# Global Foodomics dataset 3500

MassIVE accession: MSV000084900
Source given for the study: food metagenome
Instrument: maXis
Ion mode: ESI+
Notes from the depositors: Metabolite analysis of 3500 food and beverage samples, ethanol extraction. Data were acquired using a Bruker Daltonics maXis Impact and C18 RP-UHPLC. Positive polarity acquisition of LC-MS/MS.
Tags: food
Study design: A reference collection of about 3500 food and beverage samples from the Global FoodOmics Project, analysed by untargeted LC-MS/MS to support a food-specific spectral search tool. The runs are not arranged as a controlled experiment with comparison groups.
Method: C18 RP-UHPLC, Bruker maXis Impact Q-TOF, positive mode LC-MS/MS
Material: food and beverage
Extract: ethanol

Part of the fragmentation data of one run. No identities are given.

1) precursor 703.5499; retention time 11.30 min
strong (>30%): 703.549
medium (5-30%): 365.266
weak (<5%): 339.291 366.267 421.293 422.294 701.435

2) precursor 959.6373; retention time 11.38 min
strong (>30%): 959.642
medium (5-30%): 957.663
weak (<5%): 157.121 200.123 359.193 417.254 649.409 707.451 765.496 793.555 795.520

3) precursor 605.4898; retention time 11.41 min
strong (>30%): 605.491
medium (5-30%): 603.436 603.540
weak (<5%): 268.177

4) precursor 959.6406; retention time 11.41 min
strong (>30%): 959.640
weak (<5%): 475.286 533.332 591.369 603.533 649.408 707.467 765.490 766.507 823.547 881.571 939.638 957.671

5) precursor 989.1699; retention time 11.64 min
strong (>30%): 989.164
weak (<5%): 200.122 533.326 639.496 649.413 986.701

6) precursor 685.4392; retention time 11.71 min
strong (>30%): 685.437
medium (5-30%): 683.439

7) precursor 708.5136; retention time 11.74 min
strong (>30%): 495.267 551.329 552.332 607.392 608.394 663.455 664.459
medium (5-30%): 439.204 496.272 497.275 553.337 609.403 665.457 705.799
weak (<5%): 440.209 639.489 708.508

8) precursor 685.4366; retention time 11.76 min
strong (>30%): 685.436

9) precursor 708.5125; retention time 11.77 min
strong (>30%): 495.266 551.329 552.331 607.392 608.395 663.454 664.458
medium (5-30%): 439.204 496.271 553.335 609.396 665.464
weak (<5%): 497.274

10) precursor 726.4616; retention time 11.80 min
strong (>30%): 685.436 686.440
medium (5-30%): 687.444

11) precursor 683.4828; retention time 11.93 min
strong (>30%): 615.495 616.499
medium (5-30%): 617.503

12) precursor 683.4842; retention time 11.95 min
strong (>30%): 615.498 616.501
medium (5-30%): 617.496

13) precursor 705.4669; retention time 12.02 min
strong (>30%): 641.511 705.463
medium (5-30%): 642.516
weak (<5%): 551.323 607.381

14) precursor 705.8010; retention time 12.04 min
strong (>30%): 641.513 642.515 705.802
medium (5-30%): 551.326 607.386 643.516
weak (<5%): 495.265 663.453

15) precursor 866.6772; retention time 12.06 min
strong (>30%): 866.670
weak (<5%): 863.569

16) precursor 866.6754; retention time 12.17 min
strong (>30%): 866.670
weak (<5%): 641.515 863.503 863.619

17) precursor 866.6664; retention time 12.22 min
strong (>30%): 866.669
weak (<5%): 629.503

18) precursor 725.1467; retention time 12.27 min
strong (>30%): 685.438 725.147
medium (5-30%): 423.768 686.436 687.437 709.476 709.816 710.139
weak (<5%): 423.269 475.284

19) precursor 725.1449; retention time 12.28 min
strong (>30%): 685.438 686.440 725.148
medium (5-30%): 423.268 709.810 710.154 710.491
weak (<5%): 687.438

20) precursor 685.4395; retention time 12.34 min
strong (>30%): 685.436
medium (5-30%): 683.441

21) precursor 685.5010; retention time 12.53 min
strong (>30%): 617.514 618.516
medium (5-30%): 619.515

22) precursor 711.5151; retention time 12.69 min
strong (>30%): 643.526 644.533
medium (5-30%): 645.542

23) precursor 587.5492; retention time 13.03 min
strong (>30%): 587.549
weak (<5%): 587.418

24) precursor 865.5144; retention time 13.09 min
strong (>30%): 865.510
medium (5-30%): 609.267 643.520 863.493
weak (<5%): 379.277 380.290 583.256 584.254 610.276 639.492 641.518 644.533 862.492 862.672 863.672

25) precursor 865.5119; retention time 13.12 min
strong (>30%): 865.510
medium (5-30%): 583.257 609.273 643.528 863.493
weak (<5%): 226.952 230.992 249.008 270.987 339.288 379.285 584.258 605.295 607.258 610.272 639.497 640.502 641.511 642.513 644.527 861.471 862.490 862.673 863.404 863.679

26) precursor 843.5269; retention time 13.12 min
strong (>30%): 617.514 618.516 840.499 843.528
medium (5-30%): 353.266 379.279 579.278 583.257 584.254 615.495 619.513 839.492 841.498
weak (<5%): 580.286 605.295
